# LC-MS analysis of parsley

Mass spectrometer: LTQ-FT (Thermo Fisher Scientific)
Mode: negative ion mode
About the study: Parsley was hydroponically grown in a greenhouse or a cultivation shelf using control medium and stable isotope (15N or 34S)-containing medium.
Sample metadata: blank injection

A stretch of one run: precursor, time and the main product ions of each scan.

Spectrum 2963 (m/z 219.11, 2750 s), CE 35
174.97 / 4
182.76 / 3
201.08 / 100
201.88 / 10
203.05 / 2

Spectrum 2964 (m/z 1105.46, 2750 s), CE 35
794.30 / 64
1053.16 / 65
1074.77 / 63
1079.95 / 66
1086.33 / 56
1087.60 / 100
1105.59 / 16

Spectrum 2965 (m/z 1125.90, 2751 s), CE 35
1054.68 / 13
1083.47 / 58
1094.42 / 100

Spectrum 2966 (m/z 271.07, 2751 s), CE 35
125.31 / 2
159.17 / 2
183.14 / 5
193.18 / 1
203.06 / 3
209.31 / 2
212.95 / 1
225.08 / 100
227.06 / 11
228.96 / 2
235.04 / 4
243.16 / 1
251.16 / 2
252.83 / 21
253.48 / 2

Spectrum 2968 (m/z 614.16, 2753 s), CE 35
413.88 / 3
517.63 / 10
526.40 / 12
546.92 / 11
550.85 / 29
568.08 / 54
569.07 / 4
570.64 / 7
578.48 / 13
581.88 / 100
585.18 / 8
588.97 / 9
590.31 / 18
592.93 / 6
593.80 / 9
594.48 / 3
596.20 / 46
597.14 / 8
613.83 / 12

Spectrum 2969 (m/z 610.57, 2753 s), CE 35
478.35 / 25
490.02 / 4
516.83 / 18
528.93 / 79
543.01 / 18
563.80 / 100
564.96 / 49
565.95 / 26
575.01 / 31
582.80 / 23
587.04 / 20
591.95 / 88
593.15 / 11
601.35 / 36
603.77 / 22

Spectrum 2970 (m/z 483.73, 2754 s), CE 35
153.11 / 6
275.24 / 13
334.78 / 8
336.93 / 3
352.44 / 26
368.38 / 8
380.90 / 7
381.94 / 5
388.17 / 6
399.29 / 24
411.19 / 18
415.86 / 7
419.09 / 3
437.23 / 100
438.17 / 43
440.11 / 26
447.05 / 8
448.10 / 23
459.63 / 16
460.55 / 27
464.26 / 24
465.27 / 12
466.54 / 7
474.15 / 46

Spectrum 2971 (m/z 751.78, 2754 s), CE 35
591.64 / 100
608.53 / 21
641.90 / 24
662.49 / 51
671.85 / 43
704.89 / 24
706.12 / 67
715.95 / 38
717.75 / 32
719.30 / 85
734.64 / 40
751.71 / 83

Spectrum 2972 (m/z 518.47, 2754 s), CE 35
224.27 / 30
372.05 / 62
382.18 / 18
384.51 / 13
388.05 / 4
403.05 / 22
423.00 / 15
428.07 / 33
429.98 / 15
437.96 / 11
443.15 / 30
444.21 / 11
450.04 / 30
459.08 / 14
470.84 / 45
471.97 / 65
472.88 / 61
474.87 / 30
478.00 / 22
482.48 / 25
489.97 / 26
495.36 / 18
499.86 / 55
500.94 / 100
518.68 / 29

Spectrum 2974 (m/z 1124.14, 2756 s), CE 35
1077.74 / 39
1079.80 / 100
1095.56 / 70
1105.91 / 89

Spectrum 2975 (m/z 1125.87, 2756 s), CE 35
789.01 / 100

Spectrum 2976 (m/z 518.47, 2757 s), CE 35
288.10 / 25
421.95 / 62
429.98 / 22
431.56 / 4
435.11 / 9
449.92 / 51
472.24 / 88
472.91 / 39
473.94 / 52
475.24 / 15
476.10 / 8
482.25 / 37
493.95 / 11
500.27 / 100
500.91 / 11
509.16 / 23

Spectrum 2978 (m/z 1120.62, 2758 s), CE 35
692.64 / 100
1076.17 / 78
1102.55 / 18

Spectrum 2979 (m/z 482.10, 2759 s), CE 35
249.91 / 25
307.08 / 19
336.06 / 18
346.82 / 41
372.11 / 23
391.47 / 27
410.05 / 15
420.64 / 30
435.80 / 100
437.39 / 18
438.44 / 57
439.10 / 33
443.73 / 23
446.21 / 75
447.03 / 17
464.17 / 67

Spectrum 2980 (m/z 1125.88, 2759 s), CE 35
1052.71 / 100
1107.60 / 38

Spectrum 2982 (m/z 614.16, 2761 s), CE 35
469.02 / 12
533.99 / 21
535.28 / 22
542.31 / 74
546.06 / 80
549.63 / 47
551.25 / 60
552.04 / 29
560.05 / 45
567.14 / 22
568.64 / 27
574.83 / 14
595.38 / 20
596.33 / 100
596.94 / 24
598.48 / 81
603.62 / 88
605.37 / 52
612.32 / 18

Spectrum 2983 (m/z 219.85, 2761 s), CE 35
175.07 / 5
184.95 / 2
201.08 / 100
202.09 / 34
203.05 / 3
205.23 / 2
219.92 / 1

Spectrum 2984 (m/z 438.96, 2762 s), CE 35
290.12 / 2
331.04 / 100
335.01 / 6
348.21 / 1
368.14 / 3
369.92 / 3
370.99 / 4
392.94 / 10
393.62 / 1
394.81 / 7
395.79 / 3
399.20 / 3
412.01 / 1
415.70 / 1
416.46 / 7
421.07 / 13
429.48 / 3
439.03 / 1

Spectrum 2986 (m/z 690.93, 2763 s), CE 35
467.98 / 21
578.78 / 10
601.31 / 31
622.88 / 72
628.11 / 65
633.30 / 96
645.04 / 78
653.24 / 100
661.90 / 44
667.57 / 48
673.01 / 53
674.54 / 20
690.81 / 29

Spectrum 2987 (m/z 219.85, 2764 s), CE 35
175.13 / 1
185.24 / 1
185.90 / 1
201.11 / 100
202.04 / 39
203.17 / 2
205.30 / 1

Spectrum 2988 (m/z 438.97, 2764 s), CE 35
239.09 / 3
290.07 / 2
300.31 / 2
309.08 / 5
331.10 / 100
340.56 / 1
342.79 / 1
351.85 / 1
375.46 / 2
392.32 / 2
393.12 / 15
394.97 / 2
401.24 / 3
402.69 / 1
411.75 / 3
416.73 / 2
419.21 / 2
420.99 / 14
429.80 / 19

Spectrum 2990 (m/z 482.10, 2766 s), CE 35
292.99 / 14
304.79 / 15
353.11 / 5
385.98 / 15
392.10 / 13
398.28 / 3
407.72 / 4
408.95 / 31
413.90 / 17
419.19 / 14
420.73 / 3
431.03 / 13
435.93 / 100
437.10 / 8
438.03 / 25
438.80 / 12
446.07 / 41
458.92 / 8
463.71 / 38
466.94 / 24
472.98 / 17
475.58 / 7

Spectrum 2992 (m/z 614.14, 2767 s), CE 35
377.06 / 31
517.98 / 66
532.03 / 12
546.86 / 14
569.10 / 57
585.76 / 40
589.11 / 100
590.76 / 26
591.57 / 31
595.84 / 89
597.32 / 79
606.15 / 41
612.32 / 37
614.24 / 95

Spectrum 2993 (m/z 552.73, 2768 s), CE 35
264.29 / 41
273.46 / 23
463.01 / 24
463.75 / 35
465.10 / 6
479.21 / 5
489.30 / 25
506.92 / 100
508.15 / 19
508.89 / 13
509.69 / 12
531.31 / 36
533.27 / 27
534.00 / 36
535.21 / 73
535.84 / 7

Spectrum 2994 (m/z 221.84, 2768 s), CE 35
149.98 / 5
156.25 / 4
176.08 / 3
177.91 / 3
185.75 / 4
194.15 / 2
203.22 / 100
203.90 / 86
204.98 / 10
222.01 / 17

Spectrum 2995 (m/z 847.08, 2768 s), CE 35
624.93 / 56
746.67 / 18
791.92 / 42
800.73 / 45
802.12 / 100
820.07 / 35
824.67 / 69
828.09 / 18
837.09 / 38

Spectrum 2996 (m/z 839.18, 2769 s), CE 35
571.66 / 50
694.72 / 43
743.30 / 6
767.52 / 14
768.89 / 16
792.64 / 53
794.17 / 46
803.23 / 58
812.02 / 21
820.97 / 100
821.75 / 8
825.14 / 17

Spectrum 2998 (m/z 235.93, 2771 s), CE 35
101.72 / 5
145.90 / 100
173.95 / 2
190.31 / 1
191.64 / 33
198.05 / 2
207.20 / 2
217.22 / 15
218.14 / 17
221.05 / 2

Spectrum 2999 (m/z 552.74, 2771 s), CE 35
409.05 / 9
427.16 / 10
456.74 / 22
462.84 / 11
478.83 / 18
484.95 / 32
485.59 / 13
506.80 / 33
508.38 / 100
509.10 / 25
516.06 / 49
517.12 / 14
529.43 / 60
531.90 / 42
534.11 / 34
535.15 / 56
552.73 / 57

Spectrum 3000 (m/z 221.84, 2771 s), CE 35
176.27 / 2
189.01 / 2
192.97 / 6
193.69 / 3
203.79 / 100
205.06 / 9
222.00 / 5
